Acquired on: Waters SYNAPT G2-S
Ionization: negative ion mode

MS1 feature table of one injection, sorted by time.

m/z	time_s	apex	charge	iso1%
803.628	491	4.9e2	-	-
1021.518	491	4.5e2	-	-
291.162	492	2.7e3	1	17
329.152	492	2.5e3	-	-
377.197	492	1.2e3	-	-
407.154	492	1.1e3	-	-
503.292	492	7.9e2	-	-
844.684	492	5.8e2	-	-
687.542	492	5.6e2	-	-
539.298	493	4.0e3	1	37
611.241	493	3.4e3	-	-
277.142	493	2.2e3	-	-
503.335	493	1.7e3	-	-
679.226	493	1.5e3	-	-
545.264	493	1.3e3	-	-
607.284	493	1.0e3	-	-
491.234	493	7.4e2	-	-
492.238	493	6.4e2	-	-
335.222	493	6.4e2	-	-
566.343	493	6.0e2	-	-
298.117	493	5.9e2	-	-
615.185	493	5.9e2	-	-
319.194	493	5.3e2	-	-
747.216	493	5.2e2	-	-
829.576	493	4.9e2	-	-
351.216	494	3.1e3	-	-
457.255	494	1.4e3	-	-
399.186	494	8.4e2	-	-
313.157	494	7.5e2	-	-
311.223	494	6.5e2	-	-
185.576	494	5.4e2	-	-
687.275	494	5.2e2	-	-
389.269	496	3.7e3	1	29
365.196	496	1.3e3	-	-
470.265	496	1.1e3	-	-
397.259	496	1.0e3	-	-
429.194	496	8.3e2	-	-
379.247	496	8.0e2	-	-
497.290	496	6.8e2	-	-
491.243	496	6.3e2	-	-
261.150	496	5.7e2	-	-
863.554	496	5.1e2	-	-
465.237	497	4.3e3	1	26
905.534	497	3.8e3	1	71
443.256	497	3.7e3	-	-
507.205	497	2.9e3	-	-
930.544	497	2.7e3	1	67
1192.866	497	1.8e3	-	-
911.563	497	1.7e3	1	69
908.559	497	1.3e3	-	-
408.154	497	1.1e3	-	-
1188.835	497	8.6e2	-	-
331.189	497	7.6e2	-	-
519.292	497	7.0e2	-	-
341.189	497	6.0e2	-	-
1190.852	497	5.1e2	-	-
487.303	498	2.9e3	1	29
615.266	498	1.8e3	-	-
973.519	498	1.4e3	-	-
567.292	498	9.1e2	-	-
316.632	498	8.8e2	2	60
335.186	498	7.4e2	-	-
954.539	499	1.3e3	-	-
612.245	499	1.0e3	-	-
617.292	499	7.9e2	-	-
806.583	499	7.9e2	-	-
339.074	500	1.7e3	-	-
566.248	500	1.6e3	-	-
593.270	500	1.5e3	-	-
473.283	500	5.4e2	-	-
588.257	500	5.2e2	-	-
621.289	501	1.0e3	-	-
599.271	502	3.9e3	-	-
877.568	502	3.9e3	1	67
603.213	502	9.3e2	-	-
283.137	502	8.4e2	-	-
533.228	502	6.4e2	-	-
955.526	502	5.5e2	-	-
806.562	503	3.0e3	-	-
531.202	503	2.0e3	-	-
449.243	503	1.7e3	-	-
491.208	503	9.0e2	-	-
301.217	503	9.0e2	-	-
492.273	503	5.8e2	-	-
794.511	503	4.7e2	-	-
527.259	504	4.0e3	1	33
595.247	504	1.6e3	-	-
447.238	504	1.6e3	-	-
622.302	504	1.0e3	-	-
508.267	504	9.2e2	-	-
645.321	504	6.5e2	-	-
299.142	504	6.1e2	-	-
862.560	504	5.5e2	-	-
730.347	504	5.4e2	-	-
898.485	504	4.8e2	-	-
307.158	505	4.0e3	-	-
189.128	505	1.7e3	-	-
570.275	505	8.1e2	-	-
130.966	505	6.0e2	-	-
933.529	505	5.9e2	-	-
